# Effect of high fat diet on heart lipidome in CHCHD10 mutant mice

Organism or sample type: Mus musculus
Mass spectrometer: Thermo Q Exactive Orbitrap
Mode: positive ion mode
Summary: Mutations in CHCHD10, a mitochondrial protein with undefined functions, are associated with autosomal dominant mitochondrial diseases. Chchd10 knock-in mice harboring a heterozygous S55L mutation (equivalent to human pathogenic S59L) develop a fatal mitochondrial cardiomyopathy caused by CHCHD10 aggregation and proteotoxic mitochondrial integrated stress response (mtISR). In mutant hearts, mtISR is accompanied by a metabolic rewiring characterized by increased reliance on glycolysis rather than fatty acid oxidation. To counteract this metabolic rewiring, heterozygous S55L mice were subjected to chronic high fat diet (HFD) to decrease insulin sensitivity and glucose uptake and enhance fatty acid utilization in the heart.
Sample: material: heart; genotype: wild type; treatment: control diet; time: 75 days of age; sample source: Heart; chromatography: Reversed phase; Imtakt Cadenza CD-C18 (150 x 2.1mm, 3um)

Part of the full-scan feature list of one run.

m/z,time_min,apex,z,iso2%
745.554,16.35,6.0e5,-,-
338.341,16.35,3.2e5,-,-
703.523,16.36,2.9e6,-,-
522.597,16.36,1.6e6,1,-
880.581,16.36,8.8e5,-,-
816.548,16.36,7.9e5,-,-
391.284,16.36,7.5e5,-,-
722.509,16.38,6.9e5,-,-
818.605,16.40,9.6e5,1,-
532.410,16.40,6.9e5,-,-
794.566,16.42,4.9e6,1,-
704.513,16.42,2.5e6,-,-
752.520,16.42,1.1e6,-,-
804.588,16.42,9.9e5,1,-
704.659,16.42,6.6e5,-,-
881.587,16.42,5.5e5,-,-
551.503,16.42,4.3e5,-,-
796.583,16.44,1.7e6,1,-
704.525,16.44,1.6e6,-,-
880.506,16.44,1.0e6,-,-
721.584,16.44,8.5e5,-,-
874.494,16.46,2.7e6,1,-
862.557,16.46,1.0e6,1,-
760.625,16.48,2.0e6,-,-
752.556,16.48,2.0e6,1,-
770.507,16.48,6.6e5,-,-
766.572,16.50,3.6e6,-,-
754.533,16.50,2.7e6,1,-
747.512,16.50,1.9e6,-,-
937.664,16.50,1.3e6,-,-
746.512,16.56,4.4e6,-,-
577.517,16.56,4.3e6,1,-
767.575,16.56,2.4e6,-,-
820.521,16.58,4.7e6,1,-
782.450,16.63,4.5e6,1,-
850.558,16.63,2.7e6,1,-
911.549,16.65,1.7e6,-,-
603.533,16.67,3.8e6,-,-
925.515,16.67,1.5e6,-,-
645.544,16.69,2.4e6,-,-
863.562,16.69,1.7e6,-,-
830.564,16.71,5.4e6,1,-
341.304,16.71,2.7e6,-,-
768.588,16.71,2.3e6,1,-
583.323,16.71,1.9e6,-,-
734.509,16.73,3.5e6,1,-
851.625,16.77,1.3e6,-,-
840.572,16.77,1.1e6,-,-
913.578,16.79,3.2e6,-,-
865.640,16.79,2.7e6,1,-
764.579,16.81,4.6e6,-,-
653.549,16.81,4.4e6,1,-
531.407,16.81,1.6e6,-,-
884.615,16.82,2.2e6,-,-
802.474,16.82,1.5e6,-,-
748.525,16.84,5.8e6,-,-
742.574,16.84,2.3e6,-,-
828.490,16.84,1.5e6,-,-
391.283,16.84,1.3e6,-,-
891.655,16.88,2.8e6,1,-
762.527,16.88,2.0e6,-,-
791.637,16.90,1.9e6,-,-
388.341,16.90,6.3e5,-,-
758.681,16.94,4.9e6,-,-
796.524,16.98,3.1e6,1,-
722.512,16.98,3.0e6,-,-
723.514,16.98,2.4e6,-,-
774.542,16.98,2.0e6,-,-
769.563,17.00,1.7e6,-,-
740.546,17.00,1.3e6,-,-
765.491,17.02,7.8e5,-,-
339.289,17.02,4.8e5,-,-
551.502,17.03,3.7e6,1,-
885.546,17.03,1.7e6,-,-
731.594,17.03,8.6e5,-,-
784.465,17.05,2.6e6,-,-
815.549,17.07,2.2e6,-,-
886.548,17.11,1.3e6,-,-
770.564,17.11,1.2e6,-,-
846.597,17.13,5.9e6,1,-
700.232,17.13,1.6e6,-,-
834.524,17.15,1.7e6,-,-
701.234,17.15,1.3e6,-,-
771.513,17.17,4.0e6,1,-
822.540,17.17,3.2e6,1,34
826.559,17.17,2.5e6,1,-
742.575,17.17,1.1e6,-,-
909.543,17.19,1.2e6,-,-
842.567,17.19,9.4e5,-,-
532.410,17.19,8.2e5,-,-
690.507,17.23,2.9e6,1,-
804.548,17.23,2.4e6,1,-
727.572,17.23,1.8e6,-,-
910.631,17.23,9.5e5,-,-
856.582,17.25,2.3e6,1,-
724.528,17.25,1.7e6,1,-
814.571,17.26,6.0e6,1,-
599.503,17.28,4.2e6,1,-
820.547,17.28,2.1e6,1,-
710.511,17.28,1.0e6,-,-
641.302,17.28,8.1e5,-,-
841.640,17.28,7.8e5,-,-
778.572,17.28,7.4e5,-,-
651.531,17.28,6.7e5,-,-
774.544,17.28,6.0e5,-,-
778.475,17.30,9.1e5,-,-
846.541,17.32,3.1e6,1,-
690.541,17.34,3.5e6,1,-
700.571,17.34,1.4e6,-,-
778.535,17.38,4.0e6,1,-
804.493,17.38,1.3e6,-,-
788.516,17.40,5.8e6,1,-
930.604,17.42,3.5e6,1,-
913.577,17.42,1.7e6,1,-
749.615,17.42,1.5e6,-,-
867.654,17.42,1.4e6,-,-
751.600,17.42,1.1e6,-,-
499.521,17.42,1.0e6,-,-
385.346,17.42,5.1e5,-,-
775.593,17.44,4.1e6,1,-
850.556,17.44,3.6e6,1,25
653.549,17.44,2.8e6,1,-
785.662,17.44,2.4e6,-,-
784.680,17.44,1.8e6,-,-
857.584,17.44,1.2e6,-,-
754.545,17.44,1.2e6,-,-
847.600,17.44,9.7e5,-,-
744.554,17.46,2.1e6,1,-
822.540,17.46,1.6e6,-,-
804.526,17.48,1.0e6,-,-
706.540,17.48,5.1e5,-,-
911.561,17.49,3.2e6,1,-
651.533,17.49,8.9e5,-,-
652.537,17.49,6.8e5,-,-
716.556,17.51,6.0e6,1,-
810.676,17.51,1.3e6,-,-
798.531,17.51,1.0e6,-,-
802.572,17.51,9.0e5,-,-
731.607,17.51,5.7e5,-,-
752.659,17.51,4.7e5,-,-
738.621,17.53,9.0e5,-,-
576.571,17.53,8.0e5,-,-
868.602,17.53,6.1e5,-,-
814.570,17.55,5.4e6,1,-
757.634,17.55,1.1e6,-,-
463.331,17.55,3.1e5,-,-
818.565,17.57,2.4e6,1,-
792.665,17.57,2.4e6,1,-
641.549,17.57,1.8e6,1,-
810.518,17.57,1.2e6,-,-
1191.769,17.57,1.1e6,1,-
814.610,17.57,9.4e5,-,-
1000.286,17.57,7.1e5,-,-
998.289,17.57,5.7e5,-,-
763.545,17.57,5.4e5,-,-
774.589,17.59,4.6e6,-,-
738.504,17.59,2.7e6,1,-
758.626,17.59,6.1e5,-,-
575.503,17.61,2.4e6,1,-
918.606,17.61,2.0e6,1,-
901.579,17.61,1.0e6,-,-
864.572,17.61,9.5e5,-,-
780.588,17.61,9.0e5,-,-
388.341,17.63,6.5e5,-,-
786.481,17.65,4.3e6,1,-
848.614,17.65,1.4e6,-,-
386.276,17.65,1.3e6,-,-
762.542,17.65,9.4e5,-,-
849.647,17.67,5.4e6,1,15
586.437,17.67,3.8e5,-,-
518.493,17.69,3.3e6,1,-
536.503,17.69,2.4e6,1,-
429.372,17.69,8.2e5,-,-
739.651,17.69,5.9e5,-,-
747.601,17.71,5.3e6,-,-
508.281,17.71,3.9e6,1,-
653.549,17.71,1.5e6,1,-
372.318,17.71,1.3e6,-,-
807.636,17.71,8.5e5,-,-
385.273,17.72,3.8e6,-,-
804.551,17.72,3.5e6,1,-
526.292,17.72,2.9e6,1,-
601.518,17.72,2.5e6,1,-
364.260,17.72,2.5e6,-,-
886.629,17.72,1.9e6,1,-
749.584,17.72,1.8e6,-,-
805.641,17.72,8.0e5,-,-
759.534,17.72,3.9e5,-,-
875.660,17.76,1.7e6,1,-
841.567,17.76,1.6e6,-,-
607.391,17.76,6.9e5,-,-
531.407,17.78,2.3e6,-,-
633.522,17.80,3.0e6,1,-
812.499,17.80,2.8e6,1,-
954.608,17.80,2.4e6,1,-
860.542,17.80,1.2e6,1,-
390.276,17.80,6.3e5,-,-
764.554,17.82,1.2e6,-,-
814.613,17.92,3.0e6,-,-
591.532,17.92,1.9e6,-,-
769.558,17.92,1.6e6,-,-
932.623,17.94,4.5e6,-,-
655.565,17.94,4.1e6,-,-
835.448,17.94,3.4e6,-,-
845.588,17.94,1.6e6,-,-
889.580,17.97,4.5e6,1,-
834.446,17.97,4.5e6,3,-
625.519,17.97,2.6e6,-,-
846.592,17.97,1.9e6,-,-
924.597,18.01,2.3e6,-,-
780.590,18.03,3.4e6,-,-
800.555,18.03,2.7e6,-,-
652.537,18.03,1.4e6,-,-
872.552,18.05,6.1e6,1,-
710.559,18.05,5.9e6,-,-
570.547,18.05,3.2e6,1,-
651.532,18.05,1.8e6,-,-
858.586,18.07,5.3e6,-,-
791.541,18.07,1.9e6,-,-
814.531,18.09,2.8e6,1,-
733.547,18.09,2.6e6,-,-
770.511,18.11,1.0e6,-,-
765.527,18.11,8.9e5,-,-
767.577,18.13,3.5e6,-,-
849.617,18.13,1.4e6,-,-
806.604,18.15,4.1e6,1,-
508.581,18.15,2.4e6,1,-
807.571,18.15,1.6e6,-,-
796.579,18.15,1.5e6,1,-
844.617,18.15,9.1e5,-,-
863.633,18.16,2.6e6,-,-
583.508,18.16,2.5e6,1,-
674.512,18.16,1.8e6,-,-
531.407,18.16,1.3e6,-,-
361.273,18.16,5.9e5,-,-
388.342,18.16,4.3e5,-,-
780.552,18.18,2.8e6,1,-
484.281,18.18,1.2e6,-,-
758.623,18.18,1.1e6,-,-
772.523,18.20,5.9e6,1,-
762.538,18.20,4.9e6,1,-
735.484,18.20,2.0e6,-,-
609.523,18.20,2.0e6,-,-
372.318,18.20,1.2e6,-,-
798.540,18.22,4.1e6,1,-
864.571,18.22,2.0e6,-,-
735.626,18.24,3.4e6,-,-
818.567,18.24,2.4e6,-,-
865.577,18.24,2.3e6,1,-
745.559,18.24,8.2e5,-,-
799.601,18.26,4.5e6,-,-
530.540,18.28,3.0e6,-,-
495.526,18.28,2.8e6,-,-
882.604,18.28,2.1e6,-,-
512.530,18.32,4.3e6,-,-
605.549,18.32,3.6e6,1,-
577.518,18.34,2.0e6,-,-
509.503,18.36,1.3e6,-,-
821.623,18.38,5.0e6,-,-
848.555,18.39,3.8e6,-,-
863.633,18.41,2.8e6,-,-
368.388,18.41,1.1e6,-,-
730.537,18.43,2.7e6,-,-
858.594,18.43,2.0e6,-,-
810.430,18.43,1.9e6,-,-
652.510,18.45,2.8e6,-,-
1087.736,18.45,2.0e6,-,-
821.584,18.45,1.3e6,-,-
754.563,18.47,1.7e6,-,-
706.574,18.49,2.5e6,-,-
879.656,18.49,2.5e6,-,-
369.351,18.51,3.4e6,-,-
764.547,18.53,3.0e6,-,-
830.507,18.53,2.8e6,-,-
770.559,18.53,2.2e6,-,-
383.330,18.53,8.0e5,-,-
770.605,18.55,4.6e6,1,-
779.576,18.55,2.4e6,-,-
632.523,18.55,1.8e6,-,-
880.660,18.57,1.7e6,-,-
815.621,18.60,4.4e6,-,-
759.573,18.60,2.8e6,-,-
579.534,18.60,2.6e6,-,-
807.571,18.60,1.8e6,-,-
844.651,18.62,1.5e6,-,-
1093.848,18.64,1.7e6,-,-
738.541,18.66,2.8e6,-,-
816.574,18.72,1.6e6,-,-
802.571,18.74,2.0e6,-,-
702.543,18.74,1.7e6,1,-
769.595,18.74,1.2e6,-,-
824.554,18.76,5.9e6,1,-
780.551,18.76,5.1e6,1,-
692.521,18.78,5.4e6,1,15
772.524,18.78,4.8e6,1,-
798.596,18.78,2.4e6,-,-
728.555,18.78,2.0e6,1,-
756.550,18.78,9.2e5,-,-
609.524,18.78,9.2e5,-,-
382.404,18.78,7.7e5,-,-
740.521,18.80,2.6e6,-,-
833.585,18.80,2.0e6,-,-
711.568,18.80,7.6e5,-,-
742.572,18.80,7.3e5,-,-
809.648,18.82,4.7e6,1,-
745.619,18.82,4.2e6,-,-
577.518,18.82,2.3e6,1,-
888.645,18.82,1.7e6,-,-
885.615,18.82,1.1e6,-,-
388.341,18.82,9.4e5,-,-
631.566,18.82,8.6e5,-,-
846.634,18.83,1.6e6,-,-
806.510,18.85,3.0e6,1,-
806.603,18.89,1.4e6,-,-
341.305,18.89,5.0e5,-,-
869.670,18.91,5.0e6,1,-
855.656,18.91,2.5e6,-,-
1048.824,18.91,2.1e6,-,-
738.543,18.93,5.5e6,1,-
653.549,18.93,1.5e6,-,-
784.664,18.93,1.2e6,-,-
821.585,18.93,7.4e5,-,-
823.600,18.95,1.0e6,-,-
1049.826,18.97,1.8e6,-,-
856.658,18.97,1.8e6,-,-
787.527,18.97,1.2e6,-,-
822.595,18.97,9.1e5,-,-
764.560,18.99,3.6e6,1,-
627.510,19.01,1.3e6,-,-
773.586,19.01,1.1e6,-,-
728.600,19.03,1.5e6,-,-
740.551,19.03,1.0e6,-,-
874.571,19.04,1.6e6,-,-
669.332,19.04,1.4e6,-,-
732.553,19.04,8.6e5,-,-
850.571,19.06,3.1e6,1,-
809.585,19.06,2.0e6,-,-
647.503,19.06,1.7e6,1,-
372.318,19.06,1.4e6,-,-
783.638,19.06,7.8e5,-,-
772.577,19.08,2.4e6,-,-
767.603,19.08,2.4e6,-,-
814.541,19.08,2.4e6,1,44
846.595,19.08,1.8e6,1,-
785.648,19.08,6.1e5,-,-
828.628,19.08,3.1e5,-,-
766.571,19.10,2.5e6,1,-
764.616,19.10,2.5e6,1,-
832.583,19.10,2.1e6,1,-
383.330,19.10,2.8e5,-,-
771.607,19.12,4.7e6,-,-
829.677,19.12,2.2e6,1,-
785.585,19.12,1.2e6,-,-
700.526,19.12,7.3e5,-,-
827.624,19.14,3.0e6,-,-
782.510,19.14,1.6e6,1,-
708.556,19.14,1.4e6,1,-
846.678,19.14,6.1e5,-,-
797.653,19.16,3.5e6,1,-
560.500,19.16,2.6e6,1,-
1162.736,19.16,1.6e6,-,-
1098.010,19.16,9.8e5,-,-
576.474,19.16,8.9e5,-,-
264.268,19.16,3.9e5,-,-
776.615,19.18,3.9e6,-,-
790.561,19.18,2.3e6,-,-
714.541,19.18,1.2e6,1,-
502.497,19.18,1.0e6,-,-
625.623,19.18,7.3e5,-,-
582.508,19.20,5.0e6,1,-
877.677,19.20,3.2e6,1,-
526.292,19.20,1.9e6,1,-
385.273,19.20,1.9e6,1,-
639.639,19.20,1.1e6,1,-
728.557,19.20,1.0e6,-,-
550.627,19.20,8.8e5,-,-
547.471,19.20,8.8e5,-,-
503.500,19.20,6.6e5,-,-
777.501,19.22,2.0e6,-,-
522.596,19.22,1.4e6,-,-
777.465,19.22,1.1e6,-,-
582.556,19.22,9.1e5,-,-
536.165,19.22,5.9e5,-,-
635.539,19.24,5.3e6,1,16
755.566,19.24,2.5e6,-,-
508.281,19.24,1.6e6,1,-
842.589,19.24,1.2e6,-,-
641.515,19.24,1.1e6,1,-
392.291,19.24,1.1e6,-,-
791.566,19.24,8.5e5,-,-
285.242,19.24,5.3e5,-,-
1004.794,19.26,3.9e6,1,-
814.509,19.26,3.6e6,1,22
768.584,19.26,2.1e6,1,-
868.602,19.26,1.3e6,1,-
742.573,19.26,1.2e6,-,-
611.538,19.26,8.9e5,-,-
548.475,19.26,5.1e5,-,-
774.542,19.27,3.0e6,1,-
663.496,19.27,5.8e5,-,-
